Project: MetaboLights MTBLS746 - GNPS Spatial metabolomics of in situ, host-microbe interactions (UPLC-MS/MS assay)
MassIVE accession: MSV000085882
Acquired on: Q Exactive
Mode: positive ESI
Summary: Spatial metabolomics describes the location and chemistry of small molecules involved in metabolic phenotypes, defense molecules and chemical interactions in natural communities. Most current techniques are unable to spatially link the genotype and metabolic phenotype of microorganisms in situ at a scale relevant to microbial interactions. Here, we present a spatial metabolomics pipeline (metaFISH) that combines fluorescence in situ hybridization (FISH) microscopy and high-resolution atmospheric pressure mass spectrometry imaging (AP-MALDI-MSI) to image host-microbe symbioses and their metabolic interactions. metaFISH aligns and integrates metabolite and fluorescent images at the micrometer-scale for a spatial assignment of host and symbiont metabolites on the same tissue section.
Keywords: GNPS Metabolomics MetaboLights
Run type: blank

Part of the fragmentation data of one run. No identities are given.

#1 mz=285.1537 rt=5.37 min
116.9664; 100 | 159.0130; 74 | 241.0912; 66 | 243.1067; 30 | 201.0602; 26 | 156.9976; 26 |
199.0442; 24 | 63.0002; 8 | 98.9847; 7 | 160.9767; 6 | 185.0287; 5 | 197.0282; 5 |
125.0002; 4

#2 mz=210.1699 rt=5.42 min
59.0498; 100 | 68.0687; 95 | 117.0910; 22 | 82.9455; 20 | 178.0079; 19 | 67.9470; 16 |
66.9890; 15

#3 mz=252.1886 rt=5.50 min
59.0499; 100 | 98.9846; 67 | 60.0532; 29 | 118.0945; 11 | 117.0913; 5

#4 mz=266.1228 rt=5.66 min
241.0912; 100 | 199.0443; 83 | 156.9975; 38 | 197.0289; 27 | 243.1070; 22 | 142.9819; 14 |
185.0287; 6 | 159.0134; 4

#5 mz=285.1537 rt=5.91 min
116.9664; 100 | 159.0131; 78 | 241.0908; 52 | 243.1067; 29 | 199.0443; 28 | 201.0600; 22 |
156.9975; 14 | 160.9767; 11 | 222.9688; 7 | 63.0003; 6 | 98.9844; 5

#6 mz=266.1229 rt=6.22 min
241.0913; 100 | 199.0444; 72 | 156.9975; 42 | 197.0288; 21 | 243.1070; 20 | 142.9819; 13 |
185.0288; 12 | 59.0499; 5 | 201.0601; 5 | 101.0601; 4 | 87.0445; 4

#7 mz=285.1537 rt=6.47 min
116.9664; 100 | 159.0132; 70 | 241.0911; 42 | 199.0445; 33 | 243.1068; 23 | 201.0598; 17 |
63.0003; 13 | 160.9768; 11 | 156.9977; 5 | 268.9784; 5 | 197.0291; 4 | 222.9682; 4

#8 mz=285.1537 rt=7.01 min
116.9664; 100 | 159.0131; 83 | 241.0910; 41 | 199.0444; 27 | 243.1067; 23 | 201.0602; 19 |
63.0003; 15 | 160.9764; 14 | 156.9973; 13 | 98.9844; 7 | 222.9683; 7

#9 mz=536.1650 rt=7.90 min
299.0614; 100 | 167.0553; 55 | 344.9762; 19 | 359.0284; 18 | 415.0358; 17 | 91.0578; 17 |
281.0503; 11 | 239.0954; 11 | 149.0448; 7

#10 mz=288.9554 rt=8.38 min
64.9975; 100 | 98.9847; 88 | 162.9738; 85 | 125.0001; 71 | 63.0005; 51 | 224.9659; 47 |
160.9767; 46 | 226.9629; 28 | 288.9550; 13 | 188.9895; 7

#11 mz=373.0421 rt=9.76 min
98.9846; 100 | 91.0579; 99 | 287.0059; 64 | 174.9922; 61 | 73.0475; 49 | 93.0546; 22 |
285.0094; 19 | 80.9484; 17 | 175.9956; 17 | 357.0674; 12 | 252.0033; 6 | 92.0575; 6 |
286.0093; 5 | 75.0443; 5 | 82.9453; 4

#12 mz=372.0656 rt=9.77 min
98.9846; 100 | 174.9921; 63 | 251.0000; 15 | 91.0579; 14 | 286.0093; 8 | 73.0474; 7 |
285.0094; 4

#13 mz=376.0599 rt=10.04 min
98.9846; 100 | 176.9891; 41 | 174.9921; 19 | 252.9970; 9 | 66.9647; 5

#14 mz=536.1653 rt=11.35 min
299.0615; 100 | 167.0556; 32 | 344.9762; 23 | 91.0578; 15 | 415.0369; 12 | 239.0950; 11 |
281.0508; 11 | 359.0283; 10 | 149.0449; 9 | 223.0633; 4

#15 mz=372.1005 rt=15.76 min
91.0578; 100 | 286.0091; 62 | 98.9846; 40 | 73.0475; 35 | 285.0095; 33 | 174.9921; 22 |
356.0703; 17 | 92.0575; 16 | 96.9221; 14 | 92.0612; 12 | 80.9484; 8 | 74.0470; 8 |
67.9457; 7

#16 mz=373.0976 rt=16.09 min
80.9484; 100 | 91.0579; 88 | 287.0058; 50 | 73.0475; 30 | 82.9454; 24 | 138.9064; 23 |
285.0095; 20 | 196.8653; 20 | 198.8621; 17 | 93.0547; 16 | 357.0663; 13 | 140.9035; 12 |
92.0573; 6 | 301.0581; 5 | 286.0099; 5 | 75.0443; 5 | 98.9847; 4 | 96.9223; 4

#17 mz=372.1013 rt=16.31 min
91.0578; 100 | 286.0094; 63 | 73.0475; 47 | 285.0095; 35 | 98.9846; 35 | 80.9485; 33 |
92.0574; 23 | 174.9923; 19 | 96.9222; 15 | 356.0707; 15 | 67.9458; 13 | 138.9064; 10 |
92.0612; 9 | 304.0195; 5 | 82.9455; 5 | 106.0501; 5 | 300.0619; 4 | 198.8624; 4

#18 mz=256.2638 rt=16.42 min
80.9486; 100 | 256.2638; 42 | 82.9456; 35 | 98.9848; 20 | 67.9903; 9

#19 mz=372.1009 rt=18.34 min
91.0578; 100 | 286.0095; 54 | 73.0474; 32 | 285.0093; 28 | 92.0574; 17 | 80.9484; 17 |
356.0701; 14 | 92.0611; 10 | 300.0613; 6 | 74.0470; 6 | 98.9846; 6 | 138.9065; 5

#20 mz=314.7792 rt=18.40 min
80.9484; 100 | 203.1276; 39 | 139.1117; 29 | 82.9454; 26 | 121.1013; 16 | 138.9063; 7 |
185.1169; 6 | 140.9035; 5 | 198.8623; 5

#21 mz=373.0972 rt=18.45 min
91.0578; 100 | 80.9484; 85 | 287.0061; 66 | 73.0474; 38 | 138.9065; 21 | 93.0546; 20 |
82.9454; 20 | 196.8653; 15 | 285.0088; 14 | 66.8969; 13 | 140.9035; 11 | 92.0573; 10 |
66.8989; 10 | 198.8623; 10 | 357.0688; 8 | 301.0582; 8 | 286.0100; 8 | 96.9222; 4

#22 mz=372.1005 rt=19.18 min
91.0579; 100 | 286.0098; 52 | 98.9847; 49 | 285.0093; 34 | 73.0474; 24 | 80.9485; 23 |
66.9844; 23 | 174.9921; 22 | 92.0574; 20 | 66.9824; 18 | 96.9223; 15 | 356.0714; 15 |
250.9994; 6 | 300.0612; 6 | 269.9764; 5 | 92.0614; 5 | 74.0469; 4

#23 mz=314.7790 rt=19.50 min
80.9484; 100 | 82.9454; 31 | 203.1276; 30 | 139.1116; 28 | 121.1013; 15 | 138.9066; 9 |
198.8620; 6 | 157.1222; 5 | 81.0704; 5 | 196.8651; 4 | 149.0959; 4 | 140.9034; 4

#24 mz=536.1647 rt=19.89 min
299.0614; 100 | 167.0554; 45 | 344.9766; 19 | 359.0273; 15 | 91.0578; 15 | 415.0363; 12 |
239.0952; 12 | 281.0503; 10 | 73.0474; 10 | 149.0446; 8

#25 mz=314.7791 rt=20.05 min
80.9484; 100 | 203.1277; 29 | 82.9454; 27 | 139.1117; 26 | 121.1014; 12 | 198.8622; 7 |
138.9064; 7 | 140.9035; 5

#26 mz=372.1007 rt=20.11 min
91.0578; 100 | 286.0094; 51 | 80.9484; 38 | 73.0474; 37 | 98.9845; 33 | 174.9918; 24 |
285.0093; 21 | 92.0574; 19 | 356.0696; 17 | 96.9221; 15 | 92.0610; 13 | 82.9454; 13 |
138.9063; 6 | 74.0507; 5 | 196.8648; 5 | 140.9034; 5 | 269.2665; 5 | 198.8618; 4

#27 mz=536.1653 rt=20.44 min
299.0612; 100 | 167.0554; 50 | 344.9758; 25 | 91.0579; 18 | 359.0279; 15 | 415.0356; 12 |
80.9483; 12 | 281.0504; 10 | 149.0446; 10 | 239.0948; 9 | 223.0632; 5

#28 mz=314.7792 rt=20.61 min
80.9484; 100 | 203.1277; 28 | 139.1117; 27 | 82.9455; 24 | 67.0107; 10 | 121.1015; 10 |
138.9066; 7 | 198.8622; 6 | 140.9036; 5 | 157.1226; 5 | 81.0704; 4 | 196.8653; 4

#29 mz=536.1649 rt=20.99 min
299.0612; 100 | 167.0555; 41 | 66.9801; 28 | 344.9756; 20 | 91.0579; 18 | 359.0280; 14 |
239.0947; 13 | 415.0370; 13 | 281.0507; 12 | 149.0447; 10 | 73.0474; 5

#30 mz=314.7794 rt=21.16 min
80.9484; 100 | 203.1278; 29 | 139.1118; 28 | 82.9455; 27 | 121.1014; 13 | 67.0134; 8 |
140.9036; 6 | 198.8622; 5 | 138.9065; 5 | 149.0959; 4 | 185.1173; 4

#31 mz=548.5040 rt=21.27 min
80.9484; 100 | 198.8622; 43 | 149.0598; 42 | 256.8204; 41 | 107.0495; 35 | 196.8655; 27 |
82.9454; 26 | 67.9514; 19 | 254.8233; 16 | 138.9065; 9 | 67.9496; 8 | 530.1075; 6 |
140.9032; 5 | 463.8665; 5 | 109.9258; 5 | 167.0699; 5 | 89.0604; 4 | 283.3540; 4

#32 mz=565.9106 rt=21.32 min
93.0371; 100 | 75.0267; 45 | 80.9483; 26 | 420.8280; 24 | 342.6964; 23 | 423.0243; 23 |
157.1633; 20 | 147.1616; 20 | 113.0693; 20 | 74.0345; 17 | 87.9344; 17

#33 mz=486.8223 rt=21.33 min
80.9484; 100 | 196.8650; 36 | 136.0604; 31 | 138.9063; 28 | 254.8232; 20 | 106.0501; 19 |
310.7585; 18 | 82.9453; 11 | 477.2192; 5 | 124.0332; 5 | 96.9221; 5 | 308.7634; 5 |
371.1055; 5 | 85.1016; 5 | 60.0451; 5 | 65.0684; 5 | 356.2455; 5

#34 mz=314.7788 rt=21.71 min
80.9484; 100 | 82.9454; 30 | 203.1277; 27 | 139.1118; 22 | 121.1012; 10 | 140.9036; 7 |
138.9066; 6 | 149.0959; 5 | 196.8654; 4 | 198.8623; 4

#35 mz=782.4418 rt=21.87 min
184.0732; 100 | 256.8206; 23 | 80.9483; 17 | 254.8235; 14 | 198.8618; 11 | 314.7788; 10 |
258.8179; 9 | 196.8652; 8 | 372.7375; 8 | 316.7756; 4

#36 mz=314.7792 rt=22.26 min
80.9484; 100 | 203.1278; 29 | 139.1117; 26 | 82.9454; 23 | 121.1013; 11 | 138.9063; 7 |
198.8620; 5 | 149.0961; 4

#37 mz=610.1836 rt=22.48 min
355.0690; 100 | 66.9891; 68 | 91.0577; 60 | 239.0946; 56 | 299.0613; 47 | 285.0094; 39 |
167.0554; 38 | 80.9484; 25 | 256.8206; 15 | 82.9453; 14 | 73.0474; 14 | 418.9941; 9 |
198.8629; 8 | 344.9760; 8 | 359.0280; 8 | 382.1911; 8 | 329.3183; 8 | 64.0031; 8

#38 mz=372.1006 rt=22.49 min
91.0578; 100 | 286.0090; 49 | 98.9846; 43 | 73.0475; 41 | 80.9484; 35 | 66.9877; 33 |
285.0094; 27 | 174.9916; 24 | 92.0574; 13 | 82.9453; 7 | 356.0704; 7 | 96.9222; 6 |
92.0611; 6 | 198.8621; 6 | 96.8936; 5 | 138.9066; 5 | 300.0620; 4

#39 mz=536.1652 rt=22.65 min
299.0614; 100 | 167.0553; 41 | 344.9754; 21 | 359.0280; 20 | 91.0578; 18 | 68.0412; 15 |
239.0951; 13 | 281.0493; 10 | 149.0448; 10 | 264.2683; 6 | 415.0361; 5 | 223.0635; 5 |
80.9484; 5

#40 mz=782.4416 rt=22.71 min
184.0733; 100 | 256.8204; 90 | 80.9484; 69 | 254.8235; 52 | 258.8174; 35 | 198.8621; 32 |
314.7794; 30 | 196.8649; 30 | 374.7347; 26 | 372.7370; 20 | 316.7753; 12 | 82.9453; 10 |
430.6962; 10 | 432.6927; 8 | 90.0168; 6 | 496.1389; 6 | 454.7585; 6 | 627.0733; 5

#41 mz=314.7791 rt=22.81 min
80.9484; 100 | 82.9454; 26 | 139.1117; 25 | 203.1277; 23 | 121.1014; 12 | 138.9063; 7 |
196.8650; 6 | 198.8621; 5 | 140.9034; 4 | 149.0959; 4

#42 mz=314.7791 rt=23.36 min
80.9484; 100 | 203.1277; 30 | 82.9455; 23 | 139.1117; 20 | 121.1013; 9 | 138.9065; 7 |
198.8622; 5 | 149.0960; 4

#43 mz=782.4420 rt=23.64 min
256.8202; 100 | 254.8233; 79 | 80.9484; 73 | 258.8172; 49 | 314.7793; 44 | 196.8651; 37 |
198.8621; 35 | 374.7354; 29 | 372.7368; 26 | 184.0736; 20 | 82.9454; 14 | 316.7753; 13 |
200.8593; 11 | 432.6937; 9 | 312.7826; 8 | 430.6985; 7 | 710.4117; 7 | 390.7365; 6

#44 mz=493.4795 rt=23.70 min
93.0371; 100 | 493.4791; 85 | 75.0267; 39 | 97.1016; 4 | 95.0860; 4 | 71.0862; 4

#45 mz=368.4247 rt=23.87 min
368.4244; 100 | 80.9484; 11 | 67.0034; 9 | 101.0601; 7 | 82.9454; 5 | 67.0014; 2 |
81.0126; 1 | 98.9142; 1 | 272.8408; 1 | 128.8748; 1 | 187.1258; 1 | 155.9951; 1 |
55.0575; 1

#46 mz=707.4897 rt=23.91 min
495.2653; 100 | 551.3287; 76 | 607.3896; 11 | 439.2026; 8 | 661.9538; 6 | 530.2438; 6 |
632.3646; 5 | 184.0733; 5 | 280.2674; 5 | 86.0111; 4 | 224.0096; 4

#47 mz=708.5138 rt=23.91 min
495.2655; 100 | 551.3282; 72 | 607.3904; 21 | 439.2029; 13

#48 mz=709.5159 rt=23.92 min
496.2688; 100 | 552.3314; 82 | 495.2655; 48 | 551.3279; 25 | 608.3936; 25 | 440.2065; 11 |
439.2030; 6 | 607.3892; 4

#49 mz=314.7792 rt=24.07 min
80.9484; 100 | 139.1116; 28 | 203.1275; 27 | 82.9454; 22 | 138.9063; 10 | 121.1011; 9 |
198.8620; 5 | 81.0703; 4

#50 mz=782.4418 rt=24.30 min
256.8204; 100 | 80.9483; 71 | 254.8237; 58 | 258.8177; 43 | 198.8618; 40 | 196.8648; 39 |
314.7791; 38 | 372.7377; 30 | 374.7345; 30 | 82.9454; 22 | 316.7760; 22 | 432.6932; 14 |
184.0733; 9 | 312.7812; 9 | 430.6965; 8 | 140.9033; 6 | 370.7401; 6 | 138.9064; 6

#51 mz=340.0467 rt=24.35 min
96.8936; 100 | 164.9200; 47 | 236.7517; 41 | 109.1013; 40 | 219.1541; 37 | 90.0552; 35 |
189.0702; 33 | 52.0555; 33 | 152.1239; 32 | 146.0462; 31 | 52.9357; 30 | 95.9286; 30

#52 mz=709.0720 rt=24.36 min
495.2654; 100 | 496.2692; 67 | 551.3281; 61 | 552.3316; 51 | 439.2025; 15 | 607.3901; 14 |
608.3918; 14 | 440.2057; 9 | 177.0435; 4

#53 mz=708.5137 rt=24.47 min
495.2655; 100 | 551.3282; 67 | 607.3899; 19 | 439.2032; 11

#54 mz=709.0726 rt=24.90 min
495.2651; 100 | 551.3281; 61 | 552.3329; 55 | 496.2688; 55 | 177.0437; 23 | 283.0496; 20 |
608.3925; 20 | 439.2025; 19 | 184.0734; 9 | 83.0860; 7 | 336.0528; 7 | 285.0479; 6 |
440.1634; 5 | 704.9030; 5 | 690.0237; 5 | 71.0862; 5 | 267.7360; 5 | 408.6997; 4

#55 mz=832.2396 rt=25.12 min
299.0612; 100 | 355.0692; 100 | 91.0578; 77 | 239.0947; 76 | 285.0092; 55 | 167.0553; 54 |
359.0278; 49 | 73.0474; 34 | 225.0427; 32 | 344.9758; 21 | 221.0841; 20 | 149.0447; 18 |
415.0361; 15 | 418.9946; 14 | 281.0502; 11 | 373.0800; 6 | 341.0165; 5 | 400.9836; 4

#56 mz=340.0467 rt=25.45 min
179.0404; 100 | 96.8940; 61 | 71.0863; 29 | 124.0601; 27 | 184.0470; 26 | 81.9175; 22 |
98.0468; 21 | 78.1050; 20

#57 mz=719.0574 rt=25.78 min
179.0405; 100 | 93.0371; 89 | 181.0376; 76 | 518.0886; 24 | 289.0406; 23 | 71.0553; 23 |
427.9539; 23 | 342.0443; 23 | 57.0707; 22 | 662.1747; 22 | 530.4498; 20 | 287.0431; 20 |
518.6328; 20 | 143.0565; 20 | 216.8522; 19 | 50.9950; 19

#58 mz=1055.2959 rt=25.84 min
299.0612; 100 | 239.0947; 89 | 167.0553; 68 | 359.0278; 63 | 355.0693; 58 | 91.0578; 57 |
225.0427; 53 | 73.0474; 45 | 285.0093; 41 | 300.0616; 34 | 356.0698; 29 | 360.0281; 28 |
149.0447; 25 | 221.0841; 23 | 240.0949; 19 | 344.9758; 19 | 415.0361; 12 | 286.0092; 11

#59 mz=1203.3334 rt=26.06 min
299.0612; 100 | 239.0947; 93 | 359.0278; 87 | 167.0554; 65 | 225.0426; 63 | 355.0693; 45 |
285.0092; 37 | 360.0281; 32 | 91.0578; 31 | 300.0616; 27 | 221.0841; 24 | 149.0448; 24 |
356.0699; 19 | 344.9759; 18 | 240.0946; 16 | 415.0362; 13 | 418.9946; 11 | 281.0501; 10

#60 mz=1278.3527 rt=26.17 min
239.0946; 100 | 299.0611; 100 | 167.0552; 73 | 359.0276; 69 | 225.0426; 65 | 355.0692; 47 |
285.0092; 36 | 300.0614; 26 | 360.0280; 25 | 221.0840; 24 | 149.0447; 24 | 240.0947; 19 |
356.0696; 18 | 361.0251; 17 | 344.9758; 16 | 301.0578; 16 | 357.0664; 12 | 415.0359; 11

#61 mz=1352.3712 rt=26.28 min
239.0945; 100 | 299.0611; 92 | 359.0276; 72 | 225.0426; 65 | 167.0552; 64 | 355.0692; 48 |
285.0092; 35 | 221.0840; 27 | 149.0447; 24 | 360.0280; 24 | 300.0614; 24 | 240.0947; 17 |
356.0699; 17 | 344.9757; 15 | 361.0250; 14 | 301.0576; 13 | 415.0360; 11 | 418.9945; 11

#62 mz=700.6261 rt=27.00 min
143.0161; 100 | 55.0186; 40 | 89.0061; 33 | 115.0215; 28 | 161.0265; 6 | 73.0290; 5

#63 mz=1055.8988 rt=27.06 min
421.2003; 100 | 365.1378; 34 | 477.2629; 25 | 375.1948; 25 | 393.2054; 20 | 271.0960; 18 |
431.2574; 16 | 349.2157; 16 | 337.1428; 15 | 319.1324; 10 | 405.2783; 10 | 293.1535; 9 |
449.2683; 9 | 403.1882; 5 | 281.0801; 5

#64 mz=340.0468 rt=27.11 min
179.0405; 100 | 96.8903; 57 | 109.1016; 53 | 90.0554; 46 | 256.8580; 45 | 111.1173; 43 |
250.9922; 42 | 105.9796; 42 | 69.0705; 41 | 57.0706; 40 | 65.9032; 39

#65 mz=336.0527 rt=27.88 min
177.0435; 100 | 96.8936; 52 | 89.0602; 46 | 200.7939; 25 | 262.7669; 25 | 198.1298; 24 |
327.1464; 23 | 302.3731; 23 | 74.0391; 22 | 176.0074; 22 | 55.9575; 21 | 120.9584; 21

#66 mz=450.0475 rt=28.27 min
96.8935; 100 | 57.0706; 74 | 85.1016; 73 | 71.0861; 62 | 74.0066; 53 | 373.3336; 52 |
99.9338; 50 | 102.9276; 45 | 96.9225; 45 | 99.9306; 44 | 95.0861; 44 | 389.9530; 43 |
50.0585; 40

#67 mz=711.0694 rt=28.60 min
177.0435; 100 | 179.0404; 67 | 338.0501; 63 | 285.0468; 57 | 283.0492; 41 | 336.0528; 26 |
340.0469; 22 | 88.0642; 16 | 287.0437; 8 | 96.8901; 8 | 181.0381; 7 | 71.0377; 6 |
230.0470; 5 | 71.0861; 5 | 393.0516; 5 | 478.5714; 5 | 83.0859; 4 | 111.1172; 4

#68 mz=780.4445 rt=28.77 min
256.8205; 100 | 254.8235; 94 | 80.9483; 87 | 196.8649; 55 | 372.7367; 38 | 314.7794; 34 |
198.8620; 33 | 430.6962; 23 | 312.7825; 23 | 370.7409; 19 | 258.8175; 18 | 374.7347; 16 |
82.9453; 15 | 96.8900; 13 | 432.6925; 7 | 316.7760; 7 | 95.0858; 4 | 138.9062; 4

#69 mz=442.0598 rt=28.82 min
177.0435; 100 | 129.0550; 82 | 109.1015; 64 | 101.0601; 62 | 88.0639; 60 | 57.0706; 59 |
111.0446; 57 | 225.8196; 44 | 343.9433; 44 | 142.1513; 41 | 251.7711; 41 | 89.0601; 41 |
104.8652; 40 | 80.0170; 37 | 93.8929; 37

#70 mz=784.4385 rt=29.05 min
256.8206; 100 | 80.9484; 71 | 258.8178; 62 | 198.8624; 42 | 254.8232; 35 | 374.7352; 31 |
316.7759; 28 | 82.9455; 26 | 314.7790; 26 | 372.7366; 25 | 432.6931; 21 | 196.8651; 19 |
376.7314; 14 | 260.8149; 14 | 200.8592; 14 | 434.6906; 13 | 318.7738; 7 | 57.0706; 6

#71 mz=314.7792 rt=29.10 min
80.9484; 100 | 82.9454; 28 | 139.1117; 20 | 203.1277; 20 | 121.1013; 8 | 140.9035; 8 |
198.8622; 7 | 138.9064; 6 | 196.8651; 5

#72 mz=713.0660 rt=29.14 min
179.0405; 100 | 177.0435; 93 | 285.0466; 51 | 338.0500; 46 | 340.0472; 45 | 287.0436; 34 |
283.0500; 26 | 181.0377; 21 | 88.0641; 19 | 336.0524; 18 | 71.0376; 17 | 95.0861; 6 |
444.0556; 5 | 343.0053; 5 | 97.1017; 5 | 81.0706; 5 | 395.0489; 4 | 446.0565; 4

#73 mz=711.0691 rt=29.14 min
177.0435; 100 | 179.0405; 62 | 338.0499; 53 | 285.0468; 52 | 283.0497; 44 | 336.0534; 34 |
88.0640; 19 | 287.0437; 14 | 340.0468; 11 | 230.0463; 7 | 389.0563; 7 | 71.0377; 6 |
71.0862; 5 | 446.0524; 5 | 391.0540; 5 | 444.0559; 5

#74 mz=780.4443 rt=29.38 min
256.8204; 100 | 80.9484; 96 | 254.8233; 90 | 196.8651; 56 | 314.7791; 40 | 372.7376; 38 |
312.7820; 33 | 198.8622; 27 | 430.6961; 20 | 258.8180; 17 | 82.9453; 14 | 374.7352; 14 |
432.6936; 12 | 316.7764; 7 | 138.9063; 7 | 370.7404; 7 | 428.6992; 6
